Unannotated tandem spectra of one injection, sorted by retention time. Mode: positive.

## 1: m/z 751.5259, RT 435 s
peak_mz | abundance
:-: | :-:
751.526 | 10000

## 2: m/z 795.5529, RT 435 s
peak_mz | abundance
:-: | :-:
795.553 | 10000

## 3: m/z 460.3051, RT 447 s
peak_mz | abundance
:-: | :-:
121.101 | 553
163.069 | 621
175.035 | 525
239.176 | 532
284.208 | 627
343.229 | 614
389.259 | 539
399.313 | 743
415.281 | 1187
457.315 | 7837
458.319 | 4202
460.302 | 10000

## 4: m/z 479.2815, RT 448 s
peak_mz | abundance
:-: | :-:
89.059 | 559
131.040 | 445
137.000 | 4846
147.021 | 969
167.038 | 460
172.999 | 1078
175.014 | 425
191.007 | 1523
192.016 | 406
193.065 | 870
200.994 | 1044
219.006 | 10000
220.011 | 519
237.017 | 1454
275.070 | 643
293.078 | 682
349.142 | 559
359.189 | 485
477.323 | 1835

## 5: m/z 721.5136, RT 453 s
peak_mz | abundance
:-: | :-:
719.449 | 65
721.513 | 10000

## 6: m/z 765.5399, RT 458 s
peak_mz | abundance
:-: | :-:
765.540 | 10000

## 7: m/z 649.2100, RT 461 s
peak_mz | abundance
:-: | :-:
149.058 | 578
337.103 | 1093
338.109 | 550
647.437 | 10000
649.215 | 1262

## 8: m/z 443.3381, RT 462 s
peak_mz | abundance
:-: | :-:
91.053 | 524
443.338 | 10000

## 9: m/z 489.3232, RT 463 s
peak_mz | abundance
:-: | :-:
469.339 | 1104
486.344 | 485
487.363 | 10000
489.327 | 3206

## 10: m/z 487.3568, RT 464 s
peak_mz | abundance
:-: | :-:
177.126 | 674
340.295 | 939
381.318 | 1356
423.328 | 4638
424.331 | 2535
427.321 | 1051
441.341 | 979
469.335 | 10000
470.334 | 4485
485.357 | 1172

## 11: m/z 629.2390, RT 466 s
peak_mz | abundance
:-: | :-:
261.112 | 3940
262.111 | 506
409.128 | 3699
410.132 | 1050
507.198 | 2119
508.206 | 573
626.335 | 491
627.441 | 371
629.236 | 10000

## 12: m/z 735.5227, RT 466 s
peak_mz | abundance
:-: | :-:
615.425 | 219
733.510 | 544
735.528 | 10000

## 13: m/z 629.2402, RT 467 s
peak_mz | abundance
:-: | :-:
163.073 | 279
261.111 | 3047
262.113 | 547
409.128 | 2844
410.130 | 598
507.200 | 1318
508.203 | 421
626.377 | 306
629.239 | 10000

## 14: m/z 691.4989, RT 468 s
peak_mz | abundance
:-: | :-:
670.033 | 282
689.481 | 239
691.500 | 10000

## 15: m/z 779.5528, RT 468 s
peak_mz | abundance
:-: | :-:
776.484 | 291
776.527 | 362
777.536 | 347
779.556 | 10000

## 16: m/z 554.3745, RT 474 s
peak_mz | abundance
:-: | :-:
554.373 | 10000

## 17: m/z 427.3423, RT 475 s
peak_mz | abundance
:-: | :-:
125.095 | 648
151.073 | 732
169.083 | 408
179.071 | 854
197.081 | 1324
207.070 | 660
225.076 | 892
427.342 | 10000

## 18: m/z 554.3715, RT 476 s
peak_mz | abundance
:-: | :-:
517.341 | 466
550.632 | 546
551.635 | 872
554.375 | 10000

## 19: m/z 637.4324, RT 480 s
peak_mz | abundance
:-: | :-:
311.298 | 491
634.469 | 726
635.427 | 570
637.433 | 10000

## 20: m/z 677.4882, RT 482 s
peak_mz | abundance
:-: | :-:
365.138 | 473
677.486 | 10000

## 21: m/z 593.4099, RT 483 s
peak_mz | abundance
:-: | :-:
590.378 | 434
590.433 | 1968
590.888 | 438
591.324 | 781
591.384 | 619
593.406 | 10000

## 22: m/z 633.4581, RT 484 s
peak_mz | abundance
:-: | :-:
373.168 | 263
631.429 | 550
633.456 | 10000

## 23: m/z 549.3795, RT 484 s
peak_mz | abundance
:-: | :-:
546.410 | 714
547.360 | 543
549.380 | 10000

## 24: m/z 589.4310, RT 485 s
peak_mz | abundance
:-: | :-:
587.408 | 665
589.432 | 10000

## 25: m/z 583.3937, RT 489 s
peak_mz | abundance
:-: | :-:
369.249 | 418
558.015 | 335
581.406 | 505
583.395 | 10000

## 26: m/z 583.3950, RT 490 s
peak_mz | abundance
:-: | :-:
583.395 | 10000

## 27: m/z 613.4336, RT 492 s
peak_mz | abundance
:-: | :-:
283.262 | 773
506.873 | 563
611.429 | 1086
613.433 | 10000

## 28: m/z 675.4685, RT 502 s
peak_mz | abundance
:-: | :-:
337.106 | 542
672.435 | 1017
672.944 | 742
673.489 | 782
675.467 | 10000

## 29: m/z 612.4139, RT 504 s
peak_mz | abundance
:-: | :-:
283.261 | 273
609.340 | 1007
609.399 | 555
610.347 | 681
612.416 | 10000

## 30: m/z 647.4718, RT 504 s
peak_mz | abundance
:-: | :-:
337.105 | 671
644.395 | 408
647.472 | 10000

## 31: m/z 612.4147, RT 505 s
peak_mz | abundance
:-: | :-:
269.134 | 313
283.269 | 291
315.099 | 392
317.174 | 255
609.342 | 657
610.341 | 520
612.415 | 10000

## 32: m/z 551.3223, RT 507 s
peak_mz | abundance
:-: | :-:
439.186 | 155
449.252 | 1440
450.253 | 216
451.272 | 748
477.245 | 790
478.248 | 415
479.262 | 145
495.268 | 275
549.308 | 503
549.380 | 168
551.321 | 10000

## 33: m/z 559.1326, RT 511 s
peak_mz | abundance
:-: | :-:
357.071 | 510
559.133 | 10000

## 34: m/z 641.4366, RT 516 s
peak_mz | abundance
:-: | :-:
227.132 | 309
283.262 | 657
639.387 | 270
641.434 | 10000

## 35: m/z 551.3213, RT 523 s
peak_mz | abundance
:-: | :-:
549.393 | 1606
551.322 | 10000

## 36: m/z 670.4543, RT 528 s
peak_mz | abundance
:-: | :-:
128.948 | 428
522.482 | 477
667.451 | 370
670.458 | 10000

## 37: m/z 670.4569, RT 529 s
peak_mz | abundance
:-: | :-:
311.294 | 302
670.456 | 10000

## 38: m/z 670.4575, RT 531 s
peak_mz | abundance
:-: | :-:
184.890 | 114
407.201 | 139
499.246 | 145
667.451 | 204
670.456 | 10000

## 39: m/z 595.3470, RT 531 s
peak_mz | abundance
:-: | :-:
312.315 | 431
539.280 | 1118
595.347 | 10000

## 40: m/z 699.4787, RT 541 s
peak_mz | abundance
:-: | :-:
184.072 | 833
371.243 | 201
400.261 | 226
409.271 | 187
467.308 | 306
496.330 | 156
699.478 | 10000

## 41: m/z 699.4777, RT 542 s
peak_mz | abundance
:-: | :-:
117.091 | 108
184.072 | 1113
185.077 | 94
255.152 | 98
322.200 | 100
380.249 | 94
437.294 | 113
467.813 | 185
525.356 | 97
699.477 | 10000

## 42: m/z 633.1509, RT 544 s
peak_mz | abundance
:-: | :-:
223.062 | 175
225.057 | 148
284.816 | 93
301.062 | 103
343.014 | 105
355.070 | 188
356.067 | 91
357.065 | 300
358.064 | 107
630.472 | 142
631.462 | 107
633.151 | 10000

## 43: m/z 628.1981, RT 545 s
peak_mz | abundance
:-: | :-:
73.047 | 1357
149.041 | 927
207.030 | 2083
223.061 | 8135
224.061 | 1593
225.046 | 1305
267.001 | 2852
268.000 | 1285
281.051 | 3674
282.050 | 652
285.010 | 1886
286.012 | 1475
299.062 | 3923
300.059 | 1227
341.016 | 1207
355.069 | 10000
356.070 | 3257
357.067 | 1254
358.065 | 627
359.030 | 2200
371.098 | 1978
372.107 | 1254

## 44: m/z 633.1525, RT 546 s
peak_mz | abundance
:-: | :-:
223.060 | 338
282.054 | 192
284.049 | 279
355.073 | 590
357.063 | 243
630.462 | 209
633.151 | 10000

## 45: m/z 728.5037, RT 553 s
peak_mz | abundance
:-: | :-:
337.101 | 132
666.485 | 180
669.347 | 132
724.975 | 168
725.158 | 184
725.495 | 1187
725.828 | 486
725.981 | 172
726.166 | 800
726.500 | 396
728.499 | 10000

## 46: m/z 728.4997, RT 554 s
peak_mz | abundance
:-: | :-:
184.891 | 99
186.120 | 91
542.488 | 141
543.501 | 100
666.493 | 130
725.160 | 110
725.493 | 479
725.566 | 137
725.837 | 273
726.167 | 443
726.484 | 121
726.831 | 100
728.499 | 10000

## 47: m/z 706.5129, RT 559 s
peak_mz | abundance
:-: | :-:
175.131 | 414
184.073 | 10000
185.074 | 861

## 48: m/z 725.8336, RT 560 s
peak_mz | abundance
:-: | :-:
107.966 | 792
542.496 | 923
611.280 | 792
667.322 | 1323
723.393 | 7129
725.831 | 10000

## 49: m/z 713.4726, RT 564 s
peak_mz | abundance
:-: | :-:
117.090 | 767
117.955 | 585
137.107 | 507
175.131 | 832
679.477 | 585
690.471 | 1053
690.977 | 670
713.474 | 10000

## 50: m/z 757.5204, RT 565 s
peak_mz | abundance
:-: | :-:
184.074 | 374
755.573 | 81
757.519 | 10000

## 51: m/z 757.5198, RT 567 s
peak_mz | abundance
:-: | :-:
184.071 | 183
284.818 | 50
337.103 | 65
505.338 | 64
757.521 | 10000

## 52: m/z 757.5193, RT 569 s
peak_mz | abundance
:-: | :-:
159.136 | 51
184.072 | 244
757.519 | 10000

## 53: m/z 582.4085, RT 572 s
peak_mz | abundance
:-: | :-:
284.814 | 408
579.442 | 303
582.405 | 10000

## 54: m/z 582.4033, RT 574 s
peak_mz | abundance
:-: | :-:
582.405 | 10000

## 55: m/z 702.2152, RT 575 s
peak_mz | abundance
:-: | :-:
149.044 | 1273
184.073 | 10000
185.079 | 917
207.032 | 1659
223.062 | 3894
225.043 | 1833
267.002 | 947
281.051 | 1447
282.052 | 803
285.017 | 1000
297.084 | 947
299.056 | 1576
300.063 | 992
341.020 | 2522
342.016 | 1871
355.070 | 6377
356.070 | 2529
357.069 | 947
359.029 | 1833
371.100 | 2129
372.102 | 932
429.088 | 3220

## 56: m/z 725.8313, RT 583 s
peak_mz | abundance
:-: | :-:
447.296 | 150
585.519 | 202
685.440 | 136
725.832 | 10000

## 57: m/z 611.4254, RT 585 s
peak_mz | abundance
:-: | :-:
80.949 | 208
184.890 | 296
283.263 | 266
609.344 | 731
611.423 | 10000

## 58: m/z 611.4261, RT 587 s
peak_mz | abundance
:-: | :-:
283.260 | 346
609.345 | 742
611.427 | 10000

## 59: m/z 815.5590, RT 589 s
peak_mz | abundance
:-: | :-:
184.074 | 367
284.816 | 111
815.563 | 10000

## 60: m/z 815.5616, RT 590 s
peak_mz | abundance
:-: | :-:
184.073 | 216
215.143 | 62
284.811 | 70
815.562 | 10000

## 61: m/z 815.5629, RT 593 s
peak_mz | abundance
:-: | :-:
814.554 | 439
815.053 | 494
815.406 | 58
815.562 | 10000
815.702 | 63
815.748 | 58
816.063 | 8867

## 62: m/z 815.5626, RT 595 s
peak_mz | abundance
:-: | :-:
184.072 | 72
815.562 | 10000

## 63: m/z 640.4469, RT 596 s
peak_mz | abundance
:-: | :-:
283.260 | 256
640.444 | 10000

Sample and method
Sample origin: Homo sapiens
Mass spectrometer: maXis
Sample: material: vaginal swab; clinical group: pregnant; method: C18 RP-UHPLC, positive, Bruker maXis Impact; treatment: after probiotic supplement
Dataset: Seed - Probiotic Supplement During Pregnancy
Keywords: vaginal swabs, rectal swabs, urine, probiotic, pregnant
